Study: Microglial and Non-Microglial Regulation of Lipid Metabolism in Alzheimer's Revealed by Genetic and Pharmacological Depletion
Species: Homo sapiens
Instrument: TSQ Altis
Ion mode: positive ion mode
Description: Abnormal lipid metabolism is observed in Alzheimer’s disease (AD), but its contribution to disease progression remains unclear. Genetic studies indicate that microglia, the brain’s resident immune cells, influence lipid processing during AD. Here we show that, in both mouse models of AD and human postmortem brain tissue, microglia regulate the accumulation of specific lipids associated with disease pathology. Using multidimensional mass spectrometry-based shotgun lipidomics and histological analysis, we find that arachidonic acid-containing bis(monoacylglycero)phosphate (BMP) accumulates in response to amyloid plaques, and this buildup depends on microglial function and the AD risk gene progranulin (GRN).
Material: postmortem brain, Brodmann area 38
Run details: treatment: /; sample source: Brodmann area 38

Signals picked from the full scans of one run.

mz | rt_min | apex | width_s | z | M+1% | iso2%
698.1 | 1.00 | 3.0e5 | 246 | - | - | -
717.0 | 5.02 | 3.8e5 | 267 | - | - | -
819.3 | 5.02 | 3.5e5 | 246 | - | - | -
668.0 | 5.02 | 3.5e5 | 261 | - | - | -
974.8 | 5.02 | 3.1e5 | 248 | - | - | -
995.9 | 5.02 | 3.0e5 | 253 | - | - | -
903.0 | 5.04 | 3.7e5 | 246 | - | - | -
909.1 | 5.05 | 3.6e5 | 247 | - | - | -
827.5 | 5.05 | 3.6e5 | 252 | - | - | -
918.0 | 5.05 | 3.1e5 | 256 | - | - | -
941.8 | 5.05 | 3.1e5 | 260 | - | - | -
981.4 | 5.05 | 3.0e5 | 271 | - | - | -
920.9 | 5.05 | 2.8e5 | 247 | - | - | -
995.0 | 5.05 | 2.5e5 | 6 | - | - | -
938.1 | 5.05 | 2.4e5 | 247 | - | - | -
983.0 | 5.06 | 2.3e5 | 259 | - | - | -
857.8 | 5.08 | 3.2e5 | 263 | - | - | -
922.0 | 5.09 | 3.7e5 | 255 | - | - | -
892.2 | 5.09 | 2.5e5 | 250 | - | - | -
880.2 | 5.10 | 3.2e5 | 5 | - | - | -
825.3 | 5.10 | 3.0e5 | 13 | - | - | -
917.1 | 5.10 | 2.6e5 | 256 | - | - | -
850.2 | 5.10 | 2.5e5 | 247 | - | - | -
652.9 | 5.12 | 3.8e5 | 8 | - | - | -
668.3 | 5.12 | 3.3e5 | 5 | - | - | -
997.2 | 5.12 | 3.2e5 | 257 | 1 | 85 | -
876.5 | 5.12 | 3.2e5 | 258 | - | - | -
942.1 | 5.13 | 3.1e5 | 10 | - | - | -
944.5 | 5.13 | 2.7e5 | 6 | - | - | -
654.2 | 5.13 | 2.0e5 | 5 | - | - | -
967.4 | 5.13 | 1.8e5 | 6 | - | - | -
974.6 | 5.14 | 2.7e5 | 6 | - | - | -
745.8 | 5.16 | 3.7e5 | 258 | - | - | -
608.6 | 5.16 | 3.5e5 | 6 | - | - | -
856.3 | 5.16 | 2.7e5 | 10 | - | - | -
968.5 | 5.16 | 2.7e5 | 8 | - | - | -
905.1 | 5.17 | 3.4e5 | 10 | - | - | -
918.3 | 5.17 | 3.3e5 | 7 | 1 | 81 | -
956.2 | 5.17 | 2.8e5 | 11 | - | - | -
873.1 | 5.17 | 2.6e5 | 6 | - | - | -
875.4 | 5.18 | 3.7e5 | 275 | - | - | -
762.2 | 5.18 | 3.4e5 | 5 | - | - | -
949.6 | 5.18 | 3.4e5 | 9 | - | - | -
984.4 | 5.18 | 2.5e5 | 11 | - | - | -
903.2 | 5.20 | 3.5e5 | 8 | - | - | -
988.9 | 5.20 | 3.4e5 | 261 | - | - | -
885.9 | 5.20 | 3.0e5 | 4 | - | - | -
954.2 | 5.20 | 3.0e5 | 269 | - | - | -
957.2 | 5.20 | 2.7e5 | 14 | - | - | -
980.3 | 5.20 | 2.6e5 | 18 | - | - | -
976.6 | 5.20 | 2.2e5 | 10 | - | - | -
999.5 | 5.20 | 1.6e5 | 3 | - | - | -
888.9 | 5.21 | 3.3e5 | 6 | - | - | -
806.0 | 5.21 | 2.4e5 | 6 | - | - | -
872.0 | 5.22 | 3.5e5 | 11 | - | - | -
974.3 | 5.22 | 3.4e5 | 9 | - | - | -
896.5 | 5.22 | 3.4e5 | 257 | - | - | -
952.2 | 5.22 | 3.3e5 | 17 | - | - | -
965.3 | 5.22 | 3.0e5 | 6 | - | - | -
924.5 | 5.22 | 2.9e5 | 11 | - | - | -
968.8 | 5.22 | 2.6e5 | 6 | 1 | 89 | -
870.3 | 5.24 | 3.7e5 | 14 | - | - | -
978.0 | 5.24 | 2.6e5 | 12 | - | - | -
891.7 | 5.25 | 3.6e5 | 6 | - | - | -
602.0 | 5.25 | 3.3e5 | 6 | - | - | -
959.3 | 5.25 | 2.7e5 | 10 | - | - | -
887.0 | 5.25 | 2.7e5 | 5 | - | - | -
995.1 | 5.25 | 2.5e5 | 8 | - | - | -
879.0 | 5.26 | 3.8e5 | 10 | 1 | 84 | -
979.6 | 5.26 | 2.4e5 | 10 | - | - | -
918.0 | 5.28 | 3.8e5 | 6 | - | - | -
921.5 | 5.28 | 3.6e5 | 10 | - | - | -
972.0 | 5.28 | 3.5e5 | 6 | - | - | -
984.8 | 5.28 | 3.4e5 | 264 | - | - | -
941.4 | 5.28 | 3.1e5 | 14 | - | - | -
925.1 | 5.28 | 2.8e5 | 4 | - | - | -
908.3 | 5.28 | 2.3e5 | 7 | - | - | -
992.3 | 5.28 | 2.2e5 | 18 | - | - | -
961.1 | 5.29 | 2.0e5 | 3 | - | - | -
942.8 | 5.30 | 3.3e5 | 15 | - | - | -
892.0 | 5.30 | 2.7e5 | 6 | - | - | -
971.2 | 5.30 | 2.3e5 | 7 | - | - | -
920.2 | 5.32 | 2.7e5 | 9 | - | - | -
995.5 | 5.58 | 3.3e5 | 28 | - | - | -
996.9 | 5.61 | 3.7e5 | 30 | - | - | -
968.1 | 5.62 | 3.8e5 | 5 | - | - | -
977.6 | 5.62 | 3.6e5 | 73 | - | - | -
951.0 | 5.62 | 3.2e5 | 4 | - | - | -
944.3 | 5.66 | 2.6e5 | 7 | - | - | -
937.1 | 5.66 | 2.0e5 | 4 | - | - | -
926.5 | 5.68 | 3.0e5 | 6 | - | - | -
998.1 | 5.68 | 2.2e5 | 7 | - | - | -
726.0 | 5.69 | 3.6e5 | 10 | - | - | -
666.1 | 5.69 | 3.1e5 | 8 | - | - | -
953.0 | 5.69 | 2.0e5 | 7 | - | - | -
934.4 | 5.70 | 3.4e5 | 8 | - | - | -
851.2 | 5.70 | 2.6e5 | 6 | - | - | -
986.1 | 5.70 | 2.4e5 | 6 | - | - | -
902.1 | 5.72 | 2.9e5 | 6 | - | - | -
771.8 | 5.73 | 3.8e5 | 10 | - | - | -
